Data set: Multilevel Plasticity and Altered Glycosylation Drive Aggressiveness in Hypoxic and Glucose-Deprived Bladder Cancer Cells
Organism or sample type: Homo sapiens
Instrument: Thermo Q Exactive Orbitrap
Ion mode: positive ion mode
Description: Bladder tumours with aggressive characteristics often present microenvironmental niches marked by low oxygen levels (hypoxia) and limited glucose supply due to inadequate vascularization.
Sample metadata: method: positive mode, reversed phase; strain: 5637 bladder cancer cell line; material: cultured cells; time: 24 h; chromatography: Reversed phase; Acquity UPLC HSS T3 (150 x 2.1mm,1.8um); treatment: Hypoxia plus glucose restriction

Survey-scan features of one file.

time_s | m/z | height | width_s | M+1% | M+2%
816 | 127.062 | 4.9e4 | 21 | - | -
816 | 835.238 | 4.8e4 | 47 | - | -
816 | 169.122 | 4.5e4 | 8 | - | -
816 | 149.074 | 4.3e4 | 13 | - | -
817 | 554.541 | 1.4e5 | 301 | - | -
817 | 775.603 | 5.7e4 | 13 | - | -
817 | 283.175 | 5.7e4 | 50 | - | -
817 | 639.551 | 5.5e4 | 12 | - | -
817 | 766.572 | 5.5e4 | 19 | - | -
817 | 524.495 | 5.2e4 | 20 | - | -
817 | 139.061 | 5.0e4 | 24 | - | -
817 | 567.552 | 4.5e4 | 20 | - | -
818 | 832.237 | 1.5e5 | 295 | - | -
818 | 745.556 | 5.8e4 | 43 | - | -
818 | 150.043 | 5.2e4 | 20 | - | -
818 | 198.185 | 4.6e4 | 15 | - | -
821 | 630.527 | 7.8e4 | 269 | - | -
821 | 597.546 | 7.3e4 | 264 | - | -
821 | 302.144 | 5.3e4 | 33 | - | -
821 | 229.199 | 5.2e4 | 44 | - | -
821 | 705.582 | 5.2e4 | 12 | - | -
821 | 174.189 | 5.1e4 | 21 | - | -
821 | 114.124 | 4.7e4 | 28 | - | -
822 | 482.405 | 6.1e4 | 37 | - | -
822 | 536.519 | 6.1e4 | 27 | - | -
822 | 497.490 | 5.7e4 | 60 | - | -
822 | 664.527 | 5.2e4 | 8 | - | -
822 | 543.513 | 3.9e4 | 11 | - | -
824 | 220.182 | 5.9e4 | 165 | - | -
824 | 483.475 | 4.6e4 | 15 | - | -
825 | 112.051 | 8.0e4 | 308 | - | -
825 | 615.551 | 5.9e4 | 54 | - | -
825 | 86.061 | 5.1e4 | 17 | - | -
825 | 121.966 | 4.9e4 | 52 | - | -
825 | 750.540 | 4.9e4 | 17 | - | -
825 | 509.491 | 4.7e4 | 28 | - | -
826 | 606.527 | 1.3e5 | 307 | - | -
826 | 615.455 | 6.0e4 | 8 | - | -
826 | 626.539 | 5.7e4 | 13 | - | -
826 | 127.062 | 5.4e4 | 9 | - | -
826 | 636.573 | 5.1e4 | 16 | - | -
828 | 608.543 | 1.9e5 | 304 | - | -
828 | 610.558 | 1.8e5 | 283 | - | -
828 | 620.542 | 1.7e5 | 304 | 39 | -
828 | 536.494 | 1.5e5 | 115 | - | -
828 | 584.543 | 1.4e5 | 295 | - | -
828 | 791.575 | 1.3e5 | 101 | 81 | -
828 | 834.237 | 9.5e4 | 299 | - | -
828 | 85.077 | 8.3e4 | 326 | - | -
828 | 909.234 | 7.7e4 | 263 | - | -
828 | 585.561 | 6.5e4 | 19 | - | -
828 | 486.503 | 6.1e4 | 55 | - | -
828 | 150.043 | 5.9e4 | 19 | - | -
828 | 178.159 | 5.4e4 | 54 | - | -
828 | 130.164 | 5.1e4 | 27 | - | -
828 | 730.537 | 5.1e4 | 36 | - | -
828 | 196.126 | 4.6e4 | 11 | - | -
828 | 562.562 | 4.5e4 | 13 | - | -
828 | 454.440 | 4.4e4 | 9 | - | -
828 | 604.513 | 4.0e4 | 15 | - | -
829 | 744.552 | 1.0e5 | 158 | - | -
829 | 111.117 | 4.8e4 | 12 | - | -
829 | 543.458 | 4.0e4 | 9 | - | -
830 | 126.091 | 9.0e4 | 400 | - | -
830 | 534.458 | 7.0e4 | 16 | - | -
830 | 796.617 | 4.8e4 | 52 | - | -
832 | 136.040 | 1.4e5 | 16 | - | -
832 | 571.429 | 8.1e4 | 5 | - | -
832 | 245.136 | 6.5e4 | 15 | - | -
832 | 514.441 | 4.8e4 | 35 | - | -
833 | 317.115 | 5.6e4 | 12 | - | -
833 | 549.429 | 4.5e4 | 17 | - | -
834 | 136.012 | 1.7e5 | 9 | - | -
834 | 101.079 | 5.3e4 | 51 | - | -
836 | 538.162 | 5.1e4 | 44 | - | -
836 | 639.552 | 5.1e4 | 13 | - | -
836 | 211.169 | 4.6e4 | 8 | - | -
836 | 229.199 | 4.4e4 | 12 | - | -
837 | 136.032 | 1.4e5 | 8 | - | -
837 | 123.081 | 6.7e4 | 146 | - | -
837 | 281.165 | 4.3e4 | 8 | - | -
837 | 137.096 | 4.1e4 | 9 | - | -
838 | 85.085 | 5.9e4 | 35 | - | -
838 | 157.083 | 5.5e4 | 34 | - | -
838 | 153.091 | 5.1e4 | 11 | - | -
838 | 605.531 | 5.0e4 | 27 | - | -
838 | 178.032 | 5.0e4 | 20 | - | -
838 | 261.130 | 4.5e4 | 12 | - | -
838 | 174.089 | 4.2e4 | 12 | - | -
840 | 527.403 | 7.0e4 | 9 | - | -
840 | 692.557 | 6.2e4 | 52 | - | -
841 | 139.081 | 1.6e5 | 303 | - | -
841 | 86.097 | 6.7e4 | 62 | - | -
842 | 136.037 | 3.1e5 | 5 | - | -
842 | 790.572 | 2.4e5 | 110 | - | -
842 | 804.550 | 6.1e4 | 43 | - | -
842 | 127.062 | 4.8e4 | 11 | - | -
842 | 206.118 | 4.6e4 | 11 | - | -
842 | 141.091 | 4.2e4 | 12 | - | -
844 | 579.514 | 6.3e4 | 47 | - | -
844 | 530.472 | 4.8e4 | 5 | - | -
844 | 647.519 | 4.3e4 | 20 | - | -
845 | 514.482 | 2.7e5 | 5 | - | -
845 | 419.315 | 1.8e5 | 50 | 33 | -
845 | 170.154 | 7.3e4 | 219 | - | -
845 | 129.110 | 6.5e4 | 125 | - | -
845 | 447.347 | 6.0e4 | 17 | - | -
845 | 750.539 | 5.7e4 | 17 | - | -
845 | 807.570 | 5.3e4 | 36 | - | -
845 | 207.159 | 4.9e4 | 15 | - | -
846 | 136.005 | 2.5e5 | 12 | - | -
846 | 644.542 | 6.5e4 | 172 | - | -
846 | 560.548 | 6.0e4 | 31 | - | -
846 | 582.478 | 4.9e4 | 33 | - | -
846 | 534.532 | 4.6e4 | 9 | - | -
846 | 193.159 | 4.4e4 | 15 | - | -
848 | 512.519 | 4.4e4 | 20 | - | -
849 | 770.602 | 6.2e4 | 198 | - | -
849 | 150.043 | 5.9e4 | 27 | - | -
849 | 590.585 | 5.3e4 | 83 | - | -
849 | 482.405 | 5.2e4 | 15 | - | -
849 | 759.219 | 4.9e4 | 29 | - | -
849 | 548.519 | 4.8e4 | 13 | - | -
850 | 121.051 | 3.1e5 | 292 | - | -
850 | 578.541 | 2.0e5 | 308 | - | -
850 | 136.006 | 1.7e5 | 21 | - | -
850 | 748.525 | 1.2e5 | 119 | 46 | -
850 | 635.559 | 6.5e4 | 19 | - | -
850 | 110.060 | 6.1e4 | 303 | - | -
850 | 153.127 | 5.0e4 | 32 | - | -
850 | 130.164 | 5.0e4 | 35 | - | -
850 | 531.458 | 4.0e4 | 8 | - | -
852 | 586.558 | 1.2e5 | 307 | - | -
852 | 172.115 | 6.2e4 | 72 | - | -
852 | 134.060 | 5.2e4 | 15 | - | -
852 | 214.126 | 5.1e4 | 70 | - | -
852 | 128.143 | 4.5e4 | 20 | - | -
853 | 622.558 | 1.5e5 | 289 | 42 | -
853 | 649.535 | 6.7e4 | 76 | - | -
853 | 603.553 | 6.7e4 | 189 | - | -
853 | 816.587 | 6.2e4 | 99 | - | -
853 | 283.175 | 5.8e4 | 25 | - | -
853 | 178.159 | 5.7e4 | 9 | - | -
853 | 229.199 | 4.7e4 | 19 | - | -
853 | 456.456 | 4.7e4 | 15 | - | -
853 | 91.055 | 4.6e4 | 17 | - | -
853 | 130.154 | 4.5e4 | 42 | - | -
853 | 156.081 | 4.2e4 | 13 | - | -
854 | 566.541 | 1.9e5 | 297 | - | -
854 | 624.523 | 8.1e4 | 299 | - | -
854 | 591.553 | 7.7e4 | 233 | - | -
854 | 579.553 | 7.6e4 | 259 | - | -
854 | 562.562 | 5.6e4 | 24 | - | -
854 | 585.561 | 5.6e4 | 17 | - | -
854 | 135.013 | 5.6e4 | 58 | - | -
854 | 213.023 | 5.4e4 | 23 | - | -
854 | 114.124 | 5.3e4 | 25 | - | -
854 | 251.047 | 5.3e4 | 20 | - | -
854 | 768.550 | 5.2e4 | 25 | - | -
854 | 1002.704 | 5.0e4 | 16 | - | -
854 | 495.475 | 4.8e4 | 8 | - | -
854 | 775.602 | 4.7e4 | 27 | - | -
854 | 454.440 | 4.7e4 | 12 | - | -
854 | 127.076 | 4.3e4 | 9 | - | -
856 | 166.049 | 4.6e4 | 30 | - | -
857 | 285.167 | 4.7e4 | 7 | - | -
857 | 174.136 | 4.6e4 | 25 | - | -
859 | 136.011 | 2.2e5 | 15 | - | -
859 | 86.097 | 7.3e4 | 58 | - | -
859 | 223.096 | 6.2e4 | 35 | - | -
859 | 174.066 | 4.8e4 | 37 | - | -
859 | 138.091 | 4.0e4 | 30 | - | -
859 | 157.122 | 4.0e4 | 8 | - | -
861 | 772.615 | 4.7e4 | 9 | - | -
863 | 633.544 | 5.4e4 | 66 | - | -
863 | 567.552 | 5.1e4 | 34 | - | -
863 | 636.574 | 4.7e4 | 8 | - | -
864 | 736.574 | 6.5e4 | 82 | - | -
864 | 814.628 | 4.8e4 | 30 | - | -
865 | 590.541 | 2.0e5 | 295 | - | -
865 | 549.560 | 9.9e4 | 300 | - | -
865 | 766.535 | 8.8e4 | 142 | - | -
865 | 612.574 | 7.7e4 | 260 | - | -
865 | 206.117 | 4.9e4 | 58 | - | -
865 | 500.425 | 4.8e4 | 20 | - | -
865 | 759.219 | 4.5e4 | 13 | - | -
865 | 251.047 | 4.2e4 | 19 | - | -
867 | 634.558 | 1.4e5 | 285 | - | -
867 | 524.519 | 6.3e4 | 69 | - | -
867 | 576.570 | 5.7e4 | 142 | - | -
867 | 497.490 | 5.2e4 | 36 | - | -
867 | 199.130 | 5.1e4 | 15 | - | -
868 | 910.234 | 6.8e4 | 291 | - | -
868 | 111.117 | 5.3e4 | 21 | - | -
868 | 207.159 | 5.1e4 | 23 | - | -
868 | 127.062 | 4.9e4 | 19 | - | -
868 | 796.618 | 4.8e4 | 36 | - | -
868 | 521.528 | 4.7e4 | 16 | - | -
868 | 118.123 | 3.7e4 | 17 | - | -
869 | 534.457 | 6.6e4 | 20 | - | -
869 | 137.060 | 6.1e4 | 97 | - | -
869 | 245.136 | 5.6e4 | 16 | - | -
869 | 317.115 | 5.4e4 | 15 | - | -
869 | 153.127 | 5.2e4 | 47 | - | -
869 | 169.122 | 4.8e4 | 24 | - | -
871 | 137.132 | 5.2e4 | 91 | - | -
871 | 178.159 | 5.1e4 | 43 | - | -
872 | 549.428 | 5.6e4 | 15 | - | -
872 | 193.159 | 4.5e4 | 17 | - | -
873 | 605.531 | 5.9e4 | 42 | - | -
873 | 567.513 | 4.9e4 | 34 | - | -
873 | 509.491 | 4.9e4 | 11 | - | -
873 | 124.076 | 4.8e4 | 70 | - | -
873 | 261.131 | 4.2e4 | 31 | - | -
875 | 136.033 | 7.2e4 | 21 | - | -
875 | 137.107 | 4.2e4 | 9 | - | -
877 | 512.503 | 8.1e4 | 11 | - | -
877 | 488.395 | 6.6e4 | 15 | - | -
877 | 626.539 | 5.2e4 | 27 | - | -
877 | 134.060 | 4.9e4 | 54 | - | -
877 | 456.456 | 4.3e4 | 8 | - | -
879 | 621.544 | 6.5e4 | 54 | - | -
879 | 513.505 | 5.1e4 | 7 | - | -
879 | 582.477 | 4.9e4 | 15 | - | -
879 | 129.091 | 4.9e4 | 15 | - | -
879 | 560.547 | 4.6e4 | 54 | - | -
879 | 174.120 | 4.2e4 | 16 | - | -
879 | 128.082 | 4.0e4 | 11 | - | -
880 | 591.514 | 6.0e4 | 9 | - | -
880 | 604.513 | 5.2e4 | 42 | - | -
880 | 211.169 | 5.0e4 | 13 | - | -
880 | 180.081 | 4.4e4 | 8 | - | -
880 | 198.185 | 4.3e4 | 15 | - | -
880 | 153.091 | 4.0e4 | 9 | - | -
880 | 543.514 | 3.9e4 | 12 | - | -
881 | 136.038 | 1.9e5 | 12 | - | -
881 | 136.008 | 8.3e4 | 11 | - | -
881 | 190.122 | 5.0e4 | 20 | - | -
881 | 127.062 | 4.8e4 | 12 | - | -
881 | 486.504 | 4.6e4 | 60 | - | -
883 | 585.562 | 5.5e4 | 19 | - | -
883 | 150.031 | 4.2e4 | 21 | - | -
884 | 482.405 | 4.1e4 | 15 | - | -
885 | 174.089 | 4.7e4 | 21 | - | -
885 | 498.459 | 4.3e4 | 13 | - | -
887 | 605.474 | 5.2e4 | 15 | - | -
887 | 150.043 | 5.2e4 | 28 | - | -
887 | 130.164 | 4.8e4 | 34 | - | -
887 | 131.069 | 4.7e4 | 13 | - | -
887 | 229.199 | 4.6e4 | 27 | - | -
887 | 546.478 | 4.6e4 | 40 | - | -
887 | 105.070 | 4.5e4 | 35 | - | -
887 | 114.096 | 4.4e4 | 38 | - | -
888 | 579.514 | 4.7e4 | 15 | - | -
889 | 809.585 | 3.1e5 | 101 | - | -
889 | 598.558 | 1.7e5 | 281 | - | -
889 | 118.086 | 1.3e5 | 232 | - | -
889 | 766.572 | 6.7e4 | 94 | - | -
889 | 750.539 | 5.0e4 | 23 | - | -
889 | 536.548 | 4.9e4 | 31 | - | -
889 | 1018.677 | 4.9e4 | 9 | - | -
889 | 181.122 | 4.4e4 | 19 | - | -
889 | 121.966 | 4.4e4 | 8 | - | -
891 | 136.005 | 2.4e5 | 24 | - | -
891 | 143.106 | 6.4e4 | 212 | - | -
891 | 830.564 | 4.7e4 | 11 | - | -
891 | 196.025 | 3.5e4 | 8 | - | -
892 | 759.220 | 5.0e4 | 21 | - | -
893 | 125.060 | 6.5e4 | 144 | - | -
893 | 285.167 | 6.2e4 | 60 | - | -
893 | 135.117 | 4.3e4 | 21 | - | -
895 | 121.065 | 7.1e4 | 145 | - | -
895 | 155.107 | 6.7e4 | 201 | - | -
896 | 150.043 | 5.1e4 | 21 | - | -
897 | 137.107 | 4.9e4 | 43 | - | -
899 | 168.138 | 5.5e4 | 35 | - | -
899 | 724.526 | 5.3e4 | 7 | - | -
899 | 114.059 | 5.0e4 | 101 | - | -
900 | 199.169 | 5.9e4 | 27 | - | -
900 | 174.066 | 5.0e4 | 54 | - | -
900 | 835.237 | 4.7e4 | 60 | - | -
901 | 143.126 | 9.9e4 | 338 | - | -
901 | 141.091 | 5.5e4 | 27 | - | -
901 | 223.096 | 5.0e4 | 31 | - | -
901 | 177.055 | 4.6e4 | 23 | - | -
901 | 101.079 | 4.4e4 | 31 | - | -
901 | 117.091 | 4.2e4 | 11 | - | -
901 | 281.165 | 4.1e4 | 16 | - | -
903 | 862.621 | 1.9e5 | 9 | 49 | -
903 | 136.034 | 9.8e4 | 36 | - | -
903 | 548.548 | 6.2e4 | 55 | - | -
903 | 89.060 | 5.4e4 | 26 | - | -
903 | 595.545 | 5.1e4 | 36 | - | -
903 | 636.573 | 5.0e4 | 34 | - | -
903 | 512.519 | 4.9e4 | 12 | - | -
903 | 114.124 | 4.6e4 | 27 | - | -
903 | 678.504 | 4.6e4 | 31 | - | -
903 | 483.475 | 4.4e4 | 8 | - | -
904 | 136.037 | 1.2e5 | 8 | - | -
904 | 85.085 | 6.8e4 | 59 | - | -
904 | 86.061 | 5.6e4 | 91 | - | -
904 | 115.076 | 5.5e4 | 84 | - | -
904 | 169.122 | 4.6e4 | 24 | - | -
906 | 161.132 | 5.8e4 | 73 | - | -
906 | 633.544 | 5.6e4 | 31 | - | -
906 | 536.518 | 5.3e4 | 23 | - | -
906 | 749.528 | 5.1e4 | 26 | - | -
906 | 582.478 | 4.8e4 | 26 | - | -
907 | 716.556 | 6.9e4 | 78 | - | -
907 | 216.175 | 5.8e4 | 28 | - | -
907 | 649.536 | 5.3e4 | 16 | - | -
907 | 149.096 | 3.9e4 | 16 | - | -
908 | 317.115 | 5.7e4 | 39 | - | -
908 | 538.162 | 4.9e4 | 62 | - | -
908 | 174.136 | 4.7e4 | 15 | - | -
908 | 137.132 | 4.4e4 | 22 | - | -
910 | 190.122 | 5.3e4 | 35 | - | -
911 | 136.039 | 2.7e5 | 9 | - | -
911 | 567.552 | 5.5e4 | 39 | - | -
911 | 562.561 | 4.5e4 | 23 | - | -
911 | 962.711 | 3.9e4 | 9 | - | -
912 | 600.573 | 7.4e4 | 229 | - | -
912 | 534.457 | 5.4e4 | 26 | - | -
912 | 624.573 | 5.3e4 | 55 | - | -
912 | 121.966 | 5.2e4 | 26 | - | -
912 | 592.513 | 4.6e4 | 11 | - | -
914 | 834.597 | 1.4e5 | 67 | - | -
914 | 174.089 | 4.6e4 | 16 | - | -
914 | 626.540 | 3.7e4 | 15 | - | -
915 | 90.075 | 6.6e4 | 265 | - | -
915 | 171.138 | 6.0e4 | 69 | - | -
915 | 585.561 | 6.0e4 | 24 | - | -
915 | 153.091 | 5.3e4 | 16 | - | -
916 | 117.091 | 5.1e4 | 8 | - | -
916 | 450.409 | 4.8e4 | 20 | - | -
916 | 536.548 | 4.1e4 | 9 | - | -
916 | 138.091 | 3.7e4 | 9 | - | -
918 | 86.097 | 5.2e4 | 13 | - | -
918 | 497.490 | 5.1e4 | 13 | - | -
918 | 635.559 | 4.9e4 | 19 | - | -
918 | 153.127 | 4.6e4 | 19 | - | -
919 | 1024.673 | 1.1e5 | 19 | 58 | -
919 | 512.475 | 8.4e4 | 15 | - | -
920 | 835.601 | 7.9e4 | 71 | - | -
920 | 807.570 | 5.5e4 | 7 | - | -
920 | 107.071 | 3.7e4 | 12 | - | -
922 | 136.005 | 2.5e5 | 7 | - | -
922 | 720.551 | 6.3e4 | 27 | - | -
922 | 150.031 | 4.4e4 | 8 | - | -
922 | 962.712 | 4.4e4 | 8 | - | -
922 | 798.539 | 4.3e4 | 9 | - | -
922 | 639.550 | 4.0e4 | 9 | - | -
923 | 468.456 | 4.6e4 | 32 | - | -
923 | 172.115 | 4.6e4 | 16 | - | -
923 | 135.117 | 4.0e4 | 8 | - | -
924 | 229.199 | 5.3e4 | 22 | - | -
924 | 615.552 | 5.0e4 | 56 | - | -
924 | 178.159 | 4.8e4 | 13 | - | -
924 | 605.531 | 4.6e4 | 9 | - | -
924 | 135.013 | 4.6e4 | 12 | - | -
924 | 647.520 | 4.5e4 | 16 | - | -
926 | 812.612 | 8.5e4 | 129 | - | -
926 | 961.708 | 6.6e4 | 66 | - | -
926 | 139.075 | 6.1e4 | 137 | - | -
926 | 127.062 | 5.4e4 | 22 | - | -
927 | 371.315 | 4.9e4 | 34 | - | -
927 | 193.159 | 3.7e4 | 7 | - | -
928 | 747.570 | 7.9e4 | 44 | - | -
930 | 533.454 | 2.7e5 | 13 | - | -
930 | 271.188 | 2.7e5 | 7 | - | -
931 | 165.113 | 3.2e5 | 5 | - | -
931 | 305.157 | 2.7e5 | 4 | - | -
931 | 204.957 | 2.3e5 | 4 | - | -
931 | 125.082 | 2.3e5 | 6 | - | -
931 | 161.107 | 2.1e5 | 5 | - | -
931 | 160.079 | 1.1e5 | 39 | - | -
932 | 88.113 | 2.8e5 | 9 | - | -
932 | 132.081 | 2.8e5 | 6 | - | -
932 | 273.955 | 2.4e5 | 6 | - | -
932 | 232.928 | 2.4e5 | 6 | - | -
932 | 90.092 | 2.2e5 | 18 | - | -
932 | 241.964 | 1.8e5 | 5 | - | -
932 | 257.977 | 1.7e5 | 6 | - | -
932 | 496.822 | 1.7e5 | 5 | - | -
932 | 162.009 | 1.6e5 | 5 | - | -
932 | 344.228 | 1.5e5 | 6 | - | -
932 | 128.144 | 1.3e5 | 8 | - | -
932 | 146.500 | 1.2e5 | 6 | - | -
932 | 168.010 | 1.2e5 | 6 | - | -
932 | 186.044 | 9.5e4 | 8 | - | -
932 | 283.175 | 9.1e4 | 12 | - | -
934 | 233.915 | 3.0e5 | 6 | - | -
934 | 137.998 | 2.8e5 | 10 | - | -
934 | 96.972 | 2.4e5 | 15 | - | -
934 | 468.828 | 2.0e5 | 6 | - | -
934 | 186.981 | 2.0e5 | 9 | - | -
934 | 311.909 | 1.7e5 | 6 | - | -
934 | 300.201 | 1.6e5 | 9 | - | -
934 | 326.884 | 1.5e5 | 5 | - | -
934 | 326.921 | 1.5e5 | 19 | - | -
